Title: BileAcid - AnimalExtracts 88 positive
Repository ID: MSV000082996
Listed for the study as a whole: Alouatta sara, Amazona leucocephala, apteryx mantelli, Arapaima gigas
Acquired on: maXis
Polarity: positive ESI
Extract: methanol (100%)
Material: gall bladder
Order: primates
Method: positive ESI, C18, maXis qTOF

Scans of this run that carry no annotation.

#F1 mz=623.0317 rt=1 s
(287.9483 | 39) (289.9437 | 39) (331.9546 | 95) (333.9497 | 38)
(351.9602 | 69) (353.9538 | 40) (393.9706 | 177) (413.9749 | 109)
(415.9723 | 131) (455.9869 | 156) (457.9821 | 46) (475.9936 | 181)
(477.9898 | 352) (540.0054 | 935) (541.0085 | 126) (558.0156 | 294)
(623.0320 | 999)

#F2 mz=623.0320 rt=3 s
(287.9480 | 37) (289.9435 | 50) (329.9581 | 44) (331.9537 | 110)
(351.9585 | 71) (353.9538 | 41) (373.9635 | 43) (393.9707 | 185)
(395.9666 | 46) (413.9768 | 132) (415.9720 | 115) (455.9879 | 185)
(457.9833 | 46) (475.9936 | 178) (477.9898 | 365) (478.9880 | 38)
(540.0064 | 929) (541.0070 | 106) (558.0173 | 327) (623.0322 | 999)

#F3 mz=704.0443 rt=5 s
(210.0536 | 51) (477.9764 | 51) (602.0237 | 260) (622.0295 | 73)
(644.0154 | 999) (645.0158 | 129) (685.9686 | 59)

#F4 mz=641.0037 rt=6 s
(492.7624 | 85) (540.0045 | 144) (582.0063 | 88) (602.0294 | 999)
(603.0364 | 143) (641.0007 | 96)

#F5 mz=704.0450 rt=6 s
(582.0101 | 108) (602.0223 | 169) (644.0117 | 999) (645.0204 | 147)
(650.9694 | 48)

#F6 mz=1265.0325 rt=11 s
(175.0341 | 40) (246.9647 | 52) (622.0326 | 107) (644.0120 | 999)
(645.0166 | 152) (789.8038 | 40) (893.6388 | 40)

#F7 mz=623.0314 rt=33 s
(287.9470 | 37) (289.9430 | 55) (291.9373 | 41) (329.9594 | 36)
(331.9535 | 89) (351.9599 | 81) (393.9700 | 202) (395.9657 | 36)
(413.9773 | 128) (415.9723 | 130) (455.9866 | 169) (457.9822 | 50)
(475.9921 | 205) (477.9880 | 376) (478.9855 | 47) (540.0052 | 956)
(541.0064 | 106) (558.0151 | 303) (623.0312 | 999)

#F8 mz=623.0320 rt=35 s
(289.9415 | 55) (291.9394 | 40) (331.9546 | 94) (351.9596 | 68)
(353.9545 | 42) (393.9708 | 186) (395.9656 | 38) (413.9759 | 124)
(415.9720 | 111) (455.9882 | 164) (457.9832 | 57) (475.9927 | 213)
(477.9901 | 375) (478.9894 | 42) (540.0065 | 961) (541.0082 | 103)
(558.0159 | 281) (623.0322 | 999)

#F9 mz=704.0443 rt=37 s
(303.9848 | 53) (313.8706 | 52) (497.1435 | 56) (538.7925 | 69)
(602.0182 | 210) (644.0110 | 999) (645.0106 | 146)

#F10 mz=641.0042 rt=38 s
(602.0254 | 999) (603.0189 | 169)

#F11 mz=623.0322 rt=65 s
(289.9438 | 53) (331.9545 | 101) (351.9611 | 69) (353.9541 | 42)
(373.9641 | 39) (393.9713 | 187) (395.9679 | 37) (413.9782 | 118)
(415.9717 | 117) (455.9879 | 166) (457.9841 | 56) (475.9939 | 190)
(477.9902 | 347) (478.9883 | 44) (540.0065 | 899) (541.0083 | 113)
(558.0170 | 299) (559.0206 | 41) (623.0328 | 999)

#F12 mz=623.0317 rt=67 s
(287.9477 | 37) (289.9426 | 46) (290.9269 | 37) (331.9541 | 94)
(351.9606 | 68) (393.9702 | 201) (413.9776 | 122) (415.9736 | 129)
(455.9865 | 150) (457.9828 | 52) (475.9928 | 214) (477.9897 | 376)
(540.0059 | 999) (541.0073 | 116) (558.0161 | 314) (559.0201 | 40)
(623.0313 | 966)

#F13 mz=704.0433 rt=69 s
(106.0253 | 46) (487.2311 | 46) (582.0188 | 88) (602.0228 | 119)
(602.0430 | 162) (644.0112 | 999) (645.0213 | 89) (646.0298 | 47)
(698.0560 | 43)

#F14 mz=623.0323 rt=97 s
(287.9467 | 38) (289.9424 | 56) (290.9295 | 40) (291.9395 | 35)
(329.9569 | 38) (331.9534 | 87) (351.9604 | 79) (353.9559 | 37)
(373.9652 | 38) (393.9713 | 187) (395.9654 | 38) (413.9796 | 125)
(415.9722 | 112) (455.9886 | 175) (457.9839 | 66) (475.9939 | 179)
(477.9894 | 362) (478.9876 | 44) (540.0057 | 868) (541.0092 | 118)
(558.0171 | 282) (623.0319 | 999)

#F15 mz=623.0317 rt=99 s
(287.9493 | 44) (289.9423 | 61) (331.9532 | 100) (351.9606 | 76)
(353.9568 | 49) (393.9700 | 198) (413.9760 | 134) (415.9714 | 131)
(455.9877 | 178) (457.9830 | 68) (475.9940 | 231) (477.9895 | 352)
(540.0058 | 982) (541.0076 | 125) (558.0170 | 341) (559.0191 | 43)
(623.0312 | 999)

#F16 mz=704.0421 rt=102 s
(328.9946 | 59) (597.9670 | 51) (602.0309 | 292) (641.5033 | 52)
(644.0082 | 999) (645.0087 | 76) (645.0444 | 62)

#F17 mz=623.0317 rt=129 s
(289.9432 | 81) (290.9284 | 41) (291.9399 | 37) (331.9538 | 86)
(333.9492 | 41) (351.9621 | 67) (353.9553 | 37) (373.9648 | 42)
(393.9716 | 183) (395.9637 | 36) (413.9778 | 116) (415.9716 | 127)
(455.9872 | 175) (457.9811 | 64) (475.9943 | 180) (477.9902 | 366)
(478.9883 | 47) (540.0056 | 933) (541.0083 | 97) (558.0177 | 293)
(623.0320 | 999)

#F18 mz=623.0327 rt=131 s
(289.9433 | 56) (331.9547 | 101) (351.9615 | 68) (352.9470 | 42)
(353.9550 | 41) (373.9652 | 45) (393.9703 | 180) (413.9772 | 132)
(415.9724 | 118) (455.9874 | 197) (457.9803 | 58) (475.9930 | 201)
(477.9893 | 346) (478.9892 | 52) (540.0065 | 949) (541.0094 | 117)
(558.0176 | 303) (623.0321 | 999)

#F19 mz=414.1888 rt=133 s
(104.1058 | 216) (125.0001 | 130) (184.0746 | 999) (185.0730 | 116)
(198.0715 | 54) (214.9192 | 54) (231.1287 | 176) (268.1129 | 52)
(414.1850 | 106)

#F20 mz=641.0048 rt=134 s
(115.0411 | 92) (327.8386 | 91) (448.2693 | 95) (518.0051 | 94)
(538.0015 | 107) (540.0051 | 182) (582.0219 | 109) (602.0298 | 999)
(603.0291 | 332) (641.0078 | 162)

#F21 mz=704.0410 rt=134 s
(602.0212 | 72) (603.0104 | 41) (622.0226 | 88) (644.0112 | 999)
(645.0139 | 139)

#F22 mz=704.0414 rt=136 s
(582.0150 | 82) (602.0264 | 146) (644.0128 | 999) (645.0192 | 148)
(657.9738 | 55) (685.9729 | 49)

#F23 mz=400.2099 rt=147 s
(104.1078 | 302) (107.0834 | 68) (113.9656 | 70) (115.9603 | 175)
(124.9993 | 168) (131.9734 | 80) (133.9704 | 246) (151.9793 | 55)
(156.9779 | 48) (181.0305 | 51) (184.0744 | 999) (185.0740 | 110)
(216.9144 | 49) (217.1450 | 131) (247.9749 | 47) (287.9454 | 50)
(297.1011 | 53) (297.9827 | 63) (310.9243 | 50) (335.0659 | 53)
(373.9628 | 146) (382.2052 | 105) (393.9755 | 94) (397.9900 | 47)
(400.2122 | 139)

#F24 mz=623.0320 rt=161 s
(269.9388 | 43) (289.9421 | 66) (290.9268 | 42) (291.9383 | 41)
(311.9457 | 37) (331.9544 | 101) (333.9504 | 40) (351.9601 | 82)
(353.9563 | 38) (373.9650 | 45) (393.9715 | 198) (413.9781 | 133)
(415.9727 | 132) (455.9880 | 169) (457.9842 | 58) (475.9935 | 230)
(477.9901 | 399) (540.0057 | 999) (541.0098 | 122) (558.0176 | 304)
(559.0217 | 43) (623.0316 | 961)

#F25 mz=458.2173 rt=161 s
(104.1080 | 143) (125.0030 | 85) (173.1149 | 44) (181.0271 | 39)
(184.0743 | 999) (185.0810 | 96) (249.0470 | 48) (282.0515 | 41)
(337.1249 | 39) (458.2116 | 152)

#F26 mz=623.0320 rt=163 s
(287.9467 | 38) (289.9436 | 58) (290.9283 | 41) (331.9544 | 93)
(333.9483 | 37) (351.9580 | 84) (353.9556 | 48) (373.9620 | 38)
(393.9708 | 161) (413.9775 | 119) (415.9733 | 121) (455.9873 | 163)
(457.9842 | 58) (475.9944 | 222) (477.9888 | 373) (540.0057 | 937)
(541.0099 | 109) (558.0176 | 316) (623.0316 | 999)

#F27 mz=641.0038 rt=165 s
(195.1129 | 150) (297.1245 | 115) (409.8752 | 127) (469.5095 | 122)
(582.0315 | 115) (602.0294 | 999) (603.0261 | 226) (604.0369 | 136)
(641.0078 | 229)

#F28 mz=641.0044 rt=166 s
(105.1089 | 134) (265.0291 | 139) (329.0040 | 163) (448.0865 | 119)
(463.1845 | 126) (466.1532 | 198) (602.0255 | 999) (603.0344 | 340)
(622.0281 | 163) (641.0072 | 116)

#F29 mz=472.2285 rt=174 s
(104.1075 | 184) (119.0524 | 54) (125.0011 | 133) (126.0230 | 62)
(151.1130 | 55) (184.0729 | 999) (185.0750 | 65) (235.0750 | 54)
(273.0833 | 58) (393.2109 | 54) (413.0897 | 73)

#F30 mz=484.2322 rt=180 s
(98.9867 | 28) (99.0490 | 24) (104.1073 | 105) (124.9990 | 32)
(137.0921 | 36) (161.0252 | 29) (184.0738 | 999) (185.0774 | 116)
(251.0996 | 28) (286.1784 | 25) (292.0983 | 34) (324.9977 | 30)
(353.0362 | 29) (362.0096 | 25) (392.1248 | 26) (466.2173 | 68)
(482.2710 | 36) (484.2291 | 70)

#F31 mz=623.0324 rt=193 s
(269.9371 | 39) (287.9498 | 44) (289.9429 | 74) (291.9385 | 42)
(329.9573 | 37) (331.9553 | 122) (333.9487 | 37) (351.9604 | 71)
(353.9559 | 48) (373.9645 | 44) (393.9705 | 204) (395.9674 | 37)
(413.9775 | 167) (415.9721 | 125) (455.9872 | 195) (457.9859 | 75)
(475.9930 | 218) (477.9897 | 352) (478.9882 | 39) (540.0071 | 998)
(541.0088 | 106) (558.0169 | 353) (623.0314 | 999)

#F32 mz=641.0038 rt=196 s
(171.0981 | 175) (184.0756 | 357) (333.1385 | 163) (550.5532 | 175)
(602.0228 | 999) (603.0388 | 165) (633.9047 | 195)

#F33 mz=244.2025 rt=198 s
(95.0817 | 58) (112.1123 | 75) (124.0851 | 75) (130.1238 | 120)
(131.1250 | 62) (138.1288 | 51) (169.1341 | 237) (191.0277 | 55)
(194.1657 | 232) (212.1753 | 999) (229.9125 | 52) (244.2021 | 113)

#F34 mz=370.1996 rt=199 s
(104.1052 | 110) (105.1060 | 45) (119.0590 | 24) (120.9756 | 21)
(123.9937 | 22) (124.9995 | 72) (156.9994 | 33) (169.0650 | 19)
(184.0728 | 999) (185.0775 | 87) (185.1131 | 27) (187.1334 | 55)
(214.9607 | 21) (229.9212 | 32) (265.2036 | 21) (293.1742 | 20)
(295.1531 | 28) (296.9324 | 23) (309.9469 | 21) (333.9369 | 22)

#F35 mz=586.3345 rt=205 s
(104.1087 | 145) (184.0734 | 999) (185.0747 | 65) (200.0548 | 27)
(236.0582 | 24) (240.0927 | 25) (258.1124 | 36) (301.1025 | 26)
(398.1976 | 24) (411.1802 | 27) (442.2213 | 29) (448.0778 | 27)
(452.2455 | 27) (550.3073 | 55) (558.0179 | 138) (568.3109 | 58)
(584.3307 | 26) (586.3306 | 151)

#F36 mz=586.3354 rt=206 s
(104.1063 | 192) (184.0729 | 999) (185.0763 | 63) (211.1324 | 35)
(228.1212 | 42) (229.1486 | 37) (261.0880 | 39) (384.2213 | 34)
(438.2318 | 39) (475.1929 | 39) (475.9907 | 65) (532.2922 | 33)
(558.0076 | 81) (568.3242 | 115) (584.3204 | 39) (586.3339 | 61)

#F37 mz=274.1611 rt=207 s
(122.0587 | 28) (124.9991 | 95) (150.0641 | 24) (152.0732 | 26)
(154.0768 | 24) (158.9956 | 29) (166.0659 | 34) (172.9506 | 30)
(179.1313 | 34) (180.1383 | 25) (184.0728 | 999) (184.1381 | 24)
(185.0767 | 108) (189.9908 | 23) (192.1385 | 24) (220.1724 | 73)
(240.0996 | 27) (253.1503 | 29) (262.2144 | 93)

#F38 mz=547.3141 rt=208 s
(104.1071 | 107) (124.9988 | 57) (128.0730 | 40) (184.0738 | 999)
(185.0800 | 87) (208.0693 | 62) (228.0877 | 43) (243.1344 | 42)
(289.1037 | 42) (290.2093 | 88) (291.2138 | 43) (308.2233 | 77)
(317.2255 | 59) (335.2368 | 115) (337.2059 | 50) (357.2030 | 36)
(364.2500 | 188) (365.2587 | 50) (367.2287 | 47) (412.3159 | 47)
(421.1593 | 34) (425.2365 | 45) (458.2392 | 35) (460.2527 | 86)
(461.2597 | 36) (488.2397 | 297) (489.2433 | 174) (532.2723 | 382)

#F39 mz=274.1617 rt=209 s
(98.9834 | 22) (104.1072 | 291) (105.1114 | 24) (122.0590 | 52)
(123.0681 | 79) (124.9998 | 134) (136.0744 | 45) (136.1147 | 15)
(137.0898 | 18) (150.0882 | 17) (155.0137 | 20) (166.0639 | 23)
(167.0198 | 20) (168.9934 | 14) (171.1007 | 14) (178.1219 | 18)
(179.1305 | 74) (180.1293 | 19) (184.0739 | 999) (185.0741 | 64)
(192.1401 | 64) (193.1465 | 18) (207.1025 | 16) (220.1712 | 183)
(221.1678 | 30) (248.1986 | 15) (262.2151 | 110) (272.2002 | 40)

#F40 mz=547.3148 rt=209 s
(104.1081 | 168) (105.1115 | 31) (125.0003 | 66) (161.1403 | 10)
(184.0736 | 999) (185.0771 | 60) (258.1108 | 20) (262.2209 | 13)
(290.2118 | 200) (291.2152 | 34) (308.2188 | 116) (309.2258 | 18)
(335.2350 | 26) (364.2483 | 513) (365.2478 | 99) (366.2481 | 22)
(393.0553 | 15) (444.2132 | 32) (460.2587 | 16) (470.2200 | 10)
(478.2571 | 14) (488.2398 | 937) (489.2429 | 199) (490.2414 | 40)
(529.2971 | 43) (530.3119 | 12) (532.2667 | 17) (547.3137 | 80)

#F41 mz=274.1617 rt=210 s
(98.9832 | 21) (100.0816 | 14) (104.1083 | 323) (122.0596 | 40)
(123.0661 | 37) (124.0757 | 10) (124.9995 | 223) (133.1002 | 16)
(136.0770 | 60) (139.0752 | 16) (155.0121 | 28) (166.0642 | 23)
(178.1241 | 37) (179.1312 | 161) (180.1352 | 38) (184.0741 | 999)
(185.0745 | 57) (192.1360 | 56) (206.1525 | 45) (207.1090 | 14)
(220.1699 | 185) (221.1706 | 37) (234.1474 | 13) (234.1886 | 20)
(240.1156 | 11) (262.2163 | 310) (263.2205 | 31) (264.2367 | 11)

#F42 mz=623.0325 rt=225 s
(204.9734 | 37) (269.9378 | 49) (287.9469 | 39) (289.9428 | 72)
(290.9263 | 50) (291.9388 | 47) (329.9570 | 39) (331.9544 | 120)
(333.9496 | 41) (351.9595 | 90) (352.9487 | 40) (353.9551 | 54)
(373.9643 | 38) (391.9762 | 39) (393.9707 | 241) (395.9643 | 45)
(413.9774 | 147) (415.9718 | 152) (455.9873 | 194) (457.9850 | 59)
(475.9925 | 232) (477.9888 | 395) (478.9884 | 48) (540.0060 | 999)
(541.0086 | 119) (558.0159 | 343) (559.0182 | 37) (623.0314 | 932)

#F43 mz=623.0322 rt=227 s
(287.9489 | 38) (289.9448 | 40) (331.9540 | 82) (351.9602 | 62)
(353.9550 | 46) (373.9639 | 35) (393.9714 | 159) (395.9675 | 43)
(413.9768 | 119) (415.9725 | 120) (455.9882 | 158) (457.9868 | 44)
(475.9941 | 195) (477.9903 | 325) (478.9851 | 43) (540.0060 | 891)
(541.0065 | 101) (558.0162 | 286) (559.0173 | 39) (623.0320 | 999)

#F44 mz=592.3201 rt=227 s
(104.1075 | 191) (135.0783 | 10) (146.9817 | 52) (164.9928 | 11)
(176.9954 | 17) (184.0736 | 58) (229.1479 | 15) (311.0826 | 11)
(331.0895 | 17) (353.2297 | 15) (371.1214 | 10) (375.1154 | 13)
(389.0829 | 16) (409.2570 | 393) (410.2588 | 82) (411.2678 | 19)
(419.1320 | 45) (420.1280 | 11) (533.2477 | 999) (534.2504 | 309)
(535.2562 | 58) (576.3077 | 10) (590.3724 | 17) (592.3234 | 150)

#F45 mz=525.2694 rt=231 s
(131.0887 | 126) (148.0036 | 155) (175.1154 | 164) (179.1058 | 100)
(183.1210 | 138) (184.0720 | 853) (185.0983 | 116) (205.1598 | 112)
(227.1769 | 128) (237.1608 | 113) (251.1835 | 127) (253.1966 | 313)
(254.1989 | 106) (255.2103 | 174) (267.2087 | 249) (268.2158 | 154)
(271.1987 | 146) (283.2079 | 221) (285.2208 | 127) (295.2068 | 613)
(301.2149 | 999) (313.2141 | 876) (314.2180 | 140) (319.2240 | 166)
(331.2297 | 394) (332.2296 | 131) (349.2359 | 154) (408.2902 | 235)

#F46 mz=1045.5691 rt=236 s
(255.2070 | 25) (307.2369 | 35) (325.2520 | 23) (335.2378 | 45)
(336.2383 | 31) (353.2480 | 50) (354.2483 | 28) (371.2596 | 36)
(411.2531 | 27) (460.2492 | 115) (461.2502 | 35) (478.2623 | 999)
(479.2660 | 321) (480.2639 | 91) (481.2608 | 22) (496.2723 | 764)
(497.2744 | 175) (498.2755 | 59) (514.2832 | 542) (515.2863 | 177)
(516.2849 | 77) (532.2920 | 92) (533.3021 | 28) (536.2665 | 167)
(537.2656 | 25) (570.2429 | 27) (1027.5803 | 21) (1045.5581 | 32)

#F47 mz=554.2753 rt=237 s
(104.1073 | 113) (124.9979 | 78) (148.0037 | 814) (150.0115 | 58)
(179.1184 | 57) (184.0738 | 999) (271.2059 | 66) (347.2370 | 127)
(365.2439 | 96) (383.2516 | 92) (401.2688 | 68) (402.2716 | 58)
(411.2475 | 87) (482.2357 | 77) (500.2453 | 902) (501.2540 | 220)
(513.3133 | 62) (518.2580 | 448) (519.2678 | 84) (534.2253 | 84)
(534.3151 | 123) (535.3214 | 77) (536.2738 | 227) (537.2662 | 150)
(538.2718 | 73) (552.2328 | 625) (552.3511 | 133) (554.2693 | 203)

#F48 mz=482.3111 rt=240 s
(171.1144 | 194) (175.1117 | 195) (183.1176 | 334) (184.0740 | 334)
(185.1362 | 169) (209.1334 | 313) (211.1462 | 267) (213.1284 | 251)
(213.1644 | 252) (225.1633 | 318) (227.1425 | 568) (229.1595 | 325)
(235.1497 | 311) (241.1596 | 242) (243.1751 | 273) (253.1594 | 175)
(307.2377 | 177) (317.2264 | 494) (323.2339 | 180) (333.2210 | 308)
(335.2368 | 999) (336.2400 | 285) (352.2356 | 170) (353.2466 | 434)
(354.2560 | 178) (410.2651 | 333) (426.2613 | 174) (428.2782 | 295)

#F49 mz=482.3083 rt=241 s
(133.1012 | 75) (169.1018 | 263) (170.1068 | 83) (171.1182 | 74)
(197.1295 | 90) (199.1509 | 74) (203.1081 | 75) (209.1284 | 104)
(211.1472 | 207) (213.1605 | 89) (223.1455 | 102) (225.1260 | 112)
(227.1423 | 122) (229.1563 | 71) (235.1487 | 87) (243.1400 | 98)
(251.1788 | 85) (253.1596 | 71) (269.1510 | 94) (305.2229 | 99)
(323.2368 | 222) (333.2213 | 220) (334.2173 | 96) (341.2435 | 88)
(351.2328 | 999) (352.2374 | 356) (369.2463 | 197) (370.2473 | 88)

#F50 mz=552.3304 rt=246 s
(104.1074 | 133) (107.0844 | 22) (124.9996 | 28) (157.0982 | 25)
(158.0783 | 17) (183.1213 | 16) (184.0738 | 999) (185.0752 | 61)
(199.1536 | 17) (205.1562 | 25) (258.1147 | 29) (375.2500 | 20)
(395.2965 | 49) (410.2819 | 18) (454.2946 | 18) (475.2680 | 19)
(498.2897 | 18) (502.3054 | 16) (516.3056 | 55) (520.3035 | 19)
(534.2238 | 34) (534.3141 | 107) (535.3138 | 19) (536.2274 | 19)
(549.3710 | 29) (550.2995 | 32) (550.3814 | 18) (552.3238 | 34)

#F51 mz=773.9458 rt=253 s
(104.1089 | 41) (184.0729 | 53) (319.2433 | 68) (335.2410 | 93)
(337.2517 | 254) (338.2549 | 62) (353.2437 | 70) (410.2747 | 59)
(428.2832 | 82) (446.2912 | 164) (447.2946 | 53) (462.2669 | 999)
(463.2686 | 294) (464.2710 | 141) (480.2751 | 500) (481.2803 | 135)
(482.2872 | 59) (486.2802 | 111) (498.2867 | 235) (499.2959 | 83)
(500.2892 | 43) (516.1852 | 78) (516.3002 | 115) (517.1830 | 41)
(517.3019 | 52) (534.2000 | 70) (538.2823 | 50) (570.2174 | 73)
